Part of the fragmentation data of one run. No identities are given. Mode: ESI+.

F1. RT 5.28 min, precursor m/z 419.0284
[[132.0833,2.7] [185.0073,100.0] [186.0116,11.4] [187.0043,6.5] [192.0858,2.0] [203.0168,12.1] [216.9792,17.1] [217.9823,2.1] [225.0384,2.0] [234.9908,2.5] [257.0114,8.0] [258.0172,2.4] [280.1356,2.2] [288.9832,5.0] [377.9899,3.3]]

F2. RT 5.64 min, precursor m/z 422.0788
[[67.0567,4.8] [99.0251,4.8] [102.9679,100.0] [103.9760,11.8] [104.9621,7.4] [111.0270,31.3] [145.0147,6.9] [154.0708,6.0] [240.2343,43.7] [275.0469,4.9]]

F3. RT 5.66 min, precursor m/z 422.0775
[[102.9680,12.8] [103.9743,2.5] [111.0276,5.6] [183.1761,3.6] [240.2330,100.0] [241.2367,13.7]]

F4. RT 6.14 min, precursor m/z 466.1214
[[79.0572,6.4] [99.0269,10.1] [100.0336,5.0] [102.9684,100.0] [103.9754,21.5] [104.9630,7.3] [111.0271,43.4] [112.0298,5.2] [126.0570,8.5] [145.0163,18.0] [158.0292,6.0] [165.0810,8.2]]

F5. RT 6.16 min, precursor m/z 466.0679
[[67.0572,2.7] [73.0132,13.2] [78.9683,2.2] [79.0556,6.1] [99.0274,4.1] [100.0405,3.4] [102.9685,100.0] [103.9746,15.7] [104.9641,7.1] [111.0274,46.4] [112.0286,4.4] [126.0555,2.7] [145.0140,14.0] [158.0277,4.3] [164.0701,3.0] [165.0798,3.9]]

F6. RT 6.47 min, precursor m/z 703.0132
[[152.0275,2.4] [185.0075,3.2] [216.9793,13.5] [248.9517,98.5] [249.9542,10.0] [250.9476,13.7] [257.0109,6.1] [266.9626,11.3] [280.9243,3.9] [321.9619,3.4] [363.0020,100.0] [364.0045,17.1] [364.9986,19.6]]

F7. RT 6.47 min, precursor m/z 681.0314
[[73.0118,5.1] [111.0272,3.9] [113.0431,100.0] [114.0452,5.1] [115.0404,3.3] [130.0443,4.8] [142.9993,2.5] [145.0148,18.0] [146.0204,2.8] [161.0094,12.1] [176.9859,8.8] [177.9947,28.3] [178.9951,3.5] [179.9903,2.5] [192.9812,4.0] [203.0581,3.8] [235.0288,9.4] [267.0007,30.6] [268.0024,5.0] [268.9971,5.2] [341.0203,12.4] [343.0125,2.5]]

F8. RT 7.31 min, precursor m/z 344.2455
[[67.0559,8.3] [99.0291,5.8] [102.9679,100.0] [103.9766,11.3] [104.9637,12.9] [111.0274,33.1] [112.0304,6.3] [163.0766,5.5]]

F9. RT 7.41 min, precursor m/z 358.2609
[[73.0139,12.9] [97.0118,2.9] [99.0274,5.3] [102.9687,100.0] [103.9744,16.9] [104.9635,9.2] [111.0273,38.4] [112.0332,2.6] [145.0172,4.0] [212.2366,8.8] [214.2516,3.6] [286.2641,4.4]]

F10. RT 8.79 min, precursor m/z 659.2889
[[391.1771,2.4] [659.2886,100.0]]

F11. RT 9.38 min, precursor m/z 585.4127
[[558.0142,4.7] [585.4146,100.0]]

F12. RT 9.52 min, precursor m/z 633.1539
[[223.0634,8.7] [224.0659,5.3] [225.0442,4.0] [225.0651,3.3] [283.0488,2.6] [285.0136,4.0] [287.0083,5.4] [298.0871,2.7] [299.0654,8.2] [301.0596,6.3] [355.0726,16.7] [356.0732,8.8] [357.0669,16.2] [358.0677,5.6] [359.0366,2.5] [360.0294,3.9] [361.0294,4.8] [373.1010,5.8] [633.1508,100.0]]

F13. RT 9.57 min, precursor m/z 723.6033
[[149.0006,0.9] [595.4673,2.0] [596.4764,0.5] [597.4882,0.7] [600.5012,0.5] [723.6011,100.0]]

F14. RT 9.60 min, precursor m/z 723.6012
[[109.1021,0.6] [149.0003,2.1] [595.4756,1.9] [596.4748,0.7] [597.4789,0.9] [599.5084,0.8] [600.5033,0.5] [601.5160,0.7] [721.4864,0.9] [723.6018,100.0]]

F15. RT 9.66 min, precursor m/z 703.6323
[[131.0855,2.6] [245.2274,2.3] [248.2365,4.3] [262.2528,27.4] [263.2539,7.0] [280.2601,2.7] [384.3262,21.8] [385.3318,8.9] [386.3375,2.7] [401.3539,8.0] [502.4627,2.8] [503.4629,4.1] [504.4736,2.5] [520.4720,3.3] [575.5025,7.3] [576.5079,3.5] [577.5180,2.5] [665.5978,4.8] [666.6014,4.6] [682.5908,4.8] [703.6319,100.0]]

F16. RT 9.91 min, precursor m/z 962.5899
[[681.3441,8.2] [682.3458,2.9] [683.3627,4.3] [684.3615,1.4] [799.5344,1.5] [962.5885,100.0]]

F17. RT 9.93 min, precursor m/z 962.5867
[[338.2871,1.2] [519.2917,1.9] [681.3441,7.8] [682.3503,4.1] [683.3613,5.6] [684.3700,2.1] [735.5176,1.5] [736.5325,6.3] [737.5340,2.4] [799.5422,2.3] [962.5896,100.0]]

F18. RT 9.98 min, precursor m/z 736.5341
[[482.3082,0.9] [736.5331,100.0]]

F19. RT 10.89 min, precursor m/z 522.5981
[[190.9028,4.4] [522.5971,100.0]]

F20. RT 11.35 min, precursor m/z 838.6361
[[836.5897,1.9] [838.6384,100.0]]

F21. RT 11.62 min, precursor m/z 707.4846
[[337.2709,3.3] [639.4297,3.5] [639.4971,100.0] [640.5004,50.7] [641.5038,11.8] [707.4798,5.8]]

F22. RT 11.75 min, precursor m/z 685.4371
[[216.0013,1.8] [685.4365,100.0]]

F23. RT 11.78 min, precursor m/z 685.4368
[[685.4369,100.0]]

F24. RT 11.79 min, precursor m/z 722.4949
[[495.2656,8.6] [496.2726,3.1] [551.3306,12.1] [552.3317,4.4] [607.3911,11.1] [608.3933,4.4] [663.4541,8.3] [664.4550,4.3] [685.4370,100.0] [686.4425,26.2]]

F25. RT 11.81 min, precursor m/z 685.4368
[[685.4365,100.0]]

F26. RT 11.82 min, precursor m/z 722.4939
[[148.9981,2.4] [495.2680,8.5] [496.2762,4.1] [551.3318,11.0] [552.3340,3.8] [597.4834,2.7] [607.3927,11.1] [608.3954,5.8] [663.4550,7.1] [664.4531,3.5] [685.4368,100.0] [686.4388,28.1]]

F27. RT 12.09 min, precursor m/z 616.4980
[[337.2798,9.3] [540.0092,7.0] [616.5004,100.0]]

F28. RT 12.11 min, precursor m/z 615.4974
[[313.2769,2.3] [337.2746,5.8] [338.2808,2.0] [615.4962,100.0]]

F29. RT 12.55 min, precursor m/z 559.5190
[[152.9686,4.9] [559.5178,100.0]]

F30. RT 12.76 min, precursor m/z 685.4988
[[90.9783,5.4] [313.2765,3.8] [617.5124,100.0] [618.5158,46.8] [619.5186,9.3]]

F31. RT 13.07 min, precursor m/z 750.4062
[[148.9984,3.9] [709.3829,100.0] [710.3853,39.2] [711.3799,47.5] [712.3850,16.8] [713.3844,2.3] [747.4938,5.1] [750.4075,2.1]]

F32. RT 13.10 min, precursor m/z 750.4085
[[148.9979,4.3] [709.3817,100.0] [709.5436,2.0] [710.3815,44.9] [711.3788,41.7] [712.3826,16.8] [713.3855,2.1]]

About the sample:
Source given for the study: food metagenome
Acquired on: maXis
This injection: extract: ethanol-water (19:1); food category: food_source_plant; material: Garlic_raw; method: C18 reverse phase UHPLC, ESI positive, Bruker maXis impact HD; setting: solid material, frozen
Project: GFOP - Food - Beverage - Data set 1
